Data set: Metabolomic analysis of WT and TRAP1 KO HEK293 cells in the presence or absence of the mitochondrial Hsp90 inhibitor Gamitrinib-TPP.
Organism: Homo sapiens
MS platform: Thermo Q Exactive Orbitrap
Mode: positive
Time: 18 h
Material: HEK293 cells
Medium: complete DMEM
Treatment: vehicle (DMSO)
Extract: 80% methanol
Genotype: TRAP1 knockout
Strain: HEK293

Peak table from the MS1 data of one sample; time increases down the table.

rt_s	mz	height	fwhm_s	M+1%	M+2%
394	229.154	7.8e4	17	-	-
394	200.034	4.9e4	20	-	-
394	200.128	3.8e4	38	-	-
395	85.051	1.6e4	31	-	-
397	168.946	1.1e5	92	-	-
397	244.932	4.4e4	121	-	-
397	296.918	2.0e4	53	-	-
397	225.034	1.9e4	15	-	-
397	286.942	1.8e4	60	-	-
398	262.982	9.1e4	62	-	-
399	186.912	1.8e4	134	-	-
402	231.084	2.5e4	55	-	-
402	470.213	1.7e4	15	-	-
403	302.974	2.1e4	45	-	-
405	180.102	1.2e5	16	11	-
406	238.012	1.3e5	15	-	-
406	247.004	6.3e4	65	-	-
406	189.970	3.2e4	127	-	-
406	253.986	2.2e4	15	-	-
406	223.008	1.9e4	42	-	-
408	329.006	2.9e4	54	-	-
408	259.994	2.5e4	13	-	-
408	322.989	1.7e4	15	-	-
408	250.080	1.7e4	17	-	-
409	112.051	7.4e4	21	-	-
409	228.098	5.0e4	16	-	-
409	286.090	2.8e4	16	-	-
409	210.957	2.6e4	56	-	-
409	344.984	2.4e4	46	-	-
409	264.108	2.1e4	16	-	-
412	200.997	1.5e4	71	-	-
415	152.071	4.1e4	27	-	-
415	132.987	3.7e4	18	-	-
417	166.077	1.6e5	15	-	-
417	246.170	3.1e4	4	-	-
417	142.948	1.8e4	56	-	-
417	173.078	1.8e4	47	-	-
418	103.054	4.2e4	6	-	-
418	169.097	3.5e4	21	-	-
418	166.105	3.0e4	18	-	-
418	256.097	2.5e4	14	-	-
418	293.056	2.4e4	17	-	-
419	189.123	6.0e4	13	-	-
419	311.085	4.3e4	16	-	-
419	233.113	3.8e4	15	-	-
419	148.075	3.2e4	16	-	-
419	186.185	2.1e4	57	-	-
419	283.982	1.8e4	8	-	-
419	331.988	1.8e4	13	-	-
421	149.060	2.2e5	8	11	-
421	268.008	8.0e4	18	-	-
421	286.036	6.4e4	18	-	-
421	410.138	4.9e4	14	-	-
421	316.014	4.8e4	20	-	-
421	174.160	4.3e4	23	-	-
421	77.038	4.3e4	13	-	-
421	270.005	3.2e4	20	-	-
421	531.996	3.1e4	16	-	-
421	437.103	2.8e4	14	-	-
421	270.058	2.6e4	15	-	-
421	120.076	2.3e4	10	-	-
421	151.087	2.2e4	41	-	-
421	135.101	1.9e4	52	-	-
421	457.119	1.8e4	8	-	-
421	100.050	1.7e4	34	-	-
421	250.177	1.6e4	24	-	-
422	226.024	2.2e5	16	9	-
422	131.049	2.1e5	13	9	-
422	292.053	1.7e5	18	-	-
422	139.098	1.2e5	9	-	-
422	250.042	1.1e5	19	13	-
422	391.094	9.7e4	13	23	-
422	251.076	8.4e4	14	-	-
422	584.172	8.3e4	10	27	-
422	289.103	6.4e4	15	-	-
422	413.084	5.9e4	13	-	-
422	578.154	5.2e4	10	-	-
422	286.086	3.6e4	14	-	-
422	308.027	3.3e4	17	-	-
422	416.143	3.3e4	11	-	-
422	473.097	2.9e4	14	-	-
422	518.213	2.9e4	6	-	-
422	479.114	2.9e4	14	-	-
422	311.001	2.9e4	15	-	-
422	540.195	2.8e4	8	-	-
422	79.054	2.3e4	9	-	-
422	140.057	1.7e4	28	-	-
422	122.060	1.7e4	19	-	-
422	285.052	1.6e4	15	-	-
423	144.081	1.2e5	14	-	-
423	150.077	9.6e4	16	-	-
423	118.065	9.4e4	13	-	-
423	327.063	6.0e4	16	-	-
423	152.070	6.0e4	22	-	-
423	487.989	4.4e4	16	-	-
423	368.039	4.4e4	19	-	-
423	482.088	4.4e4	13	-	-
423	352.061	2.6e4	18	-	-
423	454.019	2.6e4	10	-	-
423	556.172	2.5e4	10	-	-
